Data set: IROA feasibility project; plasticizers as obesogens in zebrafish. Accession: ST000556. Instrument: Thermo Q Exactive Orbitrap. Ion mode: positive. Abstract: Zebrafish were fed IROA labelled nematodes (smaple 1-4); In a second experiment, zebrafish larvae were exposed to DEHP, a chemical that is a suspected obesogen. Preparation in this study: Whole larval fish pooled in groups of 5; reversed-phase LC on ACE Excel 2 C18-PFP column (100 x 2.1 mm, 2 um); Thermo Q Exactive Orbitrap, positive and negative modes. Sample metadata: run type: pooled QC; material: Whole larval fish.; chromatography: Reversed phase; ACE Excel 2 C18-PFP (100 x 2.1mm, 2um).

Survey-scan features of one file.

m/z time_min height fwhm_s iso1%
133.099 2.19 1.0e6 4 -
70.013 2.19 7.2e5 42 -
83.061 2.19 9.6e5 6 -
134.105 2.19 1.2e6 4 -
285.178 2.20 1.7e5 3 -
168.063 2.21 3.4e5 3 -
108.513 2.21 7.5e5 3 -
139.963 2.21 1.8e5 89 -
99.507 2.22 1.5e5 2 -
120.020 2.22 5.8e5 3 -
129.026 2.22 4.3e5 3 -
105.037 2.22 3.0e5 3 -
147.013 2.22 2.5e5 2 -
117.518 2.23 8.6e5 3 -
141.015 2.23 6.7e5 3 -
174.991 2.23 2.5e5 3 -
138.007 2.23 1.6e5 2 -
156.981 2.23 1.5e5 3 -
119.034 2.23 3.0e5 3 -
140.023 2.25 6.8e5 3 -
261.028 2.25 1.7e5 3 8
183.041 2.25 2.1e5 2 13
176.052 2.27 1.1e6 3 13
189.007 2.27 1.0e6 4 6
87.044 2.27 8.0e5 4 6
101.523 2.27 5.7e5 4 -
204.979 2.27 5.0e5 4 7
142.038 2.27 4.8e5 3 -
133.535 2.27 2.4e5 3 -
293.055 2.27 2.3e5 3 13
143.002 2.27 1.5e5 4 -
161.012 2.27 1.4e5 4 -
202.039 2.27 1.4e5 4 8
265.060 2.27 1.3e5 3 9
99.020 2.27 1.3e5 3 -
144.541 2.27 8.8e5 3 -
113.031 2.27 8.7e5 4 -
105.055 2.27 7.0e5 4 5
207.017 2.27 5.0e5 4 -
149.019 2.27 4.6e5 3 -
124.028 2.27 3.4e5 3 -
247.049 2.27 2.3e5 3 -
153.063 2.27 1.9e5 3 -
166.018 2.27 1.5e5 4 -
145.032 2.28 2.9e5 3 8
162.058 2.28 2.4e5 4 -
122.538 2.28 2.3e5 5 -
184.028 2.28 2.1e5 4 9
86.060 2.32 1.8e5 5 5
83.022 2.38 3.5e5 13 -
199.082 2.40 1.4e5 4 -
120.024 2.41 1.6e5 12 -
144.605 2.42 1.2e6 3 1
175.118 2.42 3.8e5 3 7
145.107 2.42 1.6e5 3 -
191.054 2.44 2.0e5 3 9
203.138 2.45 9.4e5 2 12
96.159 2.45 8.8e5 2 6
186.113 2.45 3.6e5 2 -
164.146 2.46 1.9e5 2 -
140.152 2.46 1.5e5 3 -
347.147 2.47 1.4e5 4 -
83.060 2.47 9.3e5 8 -
91.113 2.48 1.3e6 5 -
216.054 2.48 4.5e5 5 -
81.521 2.48 6.3e5 55 -
73.028 2.48 1.6e5 5 -
137.119 2.49 4.8e5 5 -
263.196 2.49 2.7e5 3 -
285.178 2.49 2.5e5 3 -
432.238 2.49 2.0e5 3 -
155.086 2.49 4.7e5 4 -
110.009 2.49 2.8e5 74 -
75.031 2.49 2.6e5 5 -
176.065 2.50 3.9e5 6 -
160.103 2.50 2.9e5 4 -
176.091 2.50 1.4e5 5 -
70.013 2.51 7.4e5 1 -
86.075 2.51 1.8e5 3 -
89.035 2.51 1.5e5 253 -
70.013 2.52 7.4e5 61 -
126.990 2.54 1.5e5 73 -
188.054 2.55 1.6e5 5 -
157.097 2.56 6.1e5 4 9
166.072 2.57 5.2e5 4 8
83.022 2.57 2.5e5 2 -
130.086 2.57 5.3e5 4 7
111.092 2.57 1.5e5 4 -
132.145 2.58 2.2e5 2 -
128.019 2.60 4.4e5 106 -
173.078 2.62 2.1e5 4 6
294.155 2.64 2.3e5 6 16
205.063 2.72 1.0e6 6 8
183.042 2.73 1.9e5 4 17
162.528 2.73 1.3e5 4 14
245.076 2.74 1.2e6 4 10
171.534 2.74 1.1e6 4 13
267.058 2.74 7.3e5 4 9
133.049 2.74 1.5e5 4 7
233.149 2.75 1.4e5 5 -
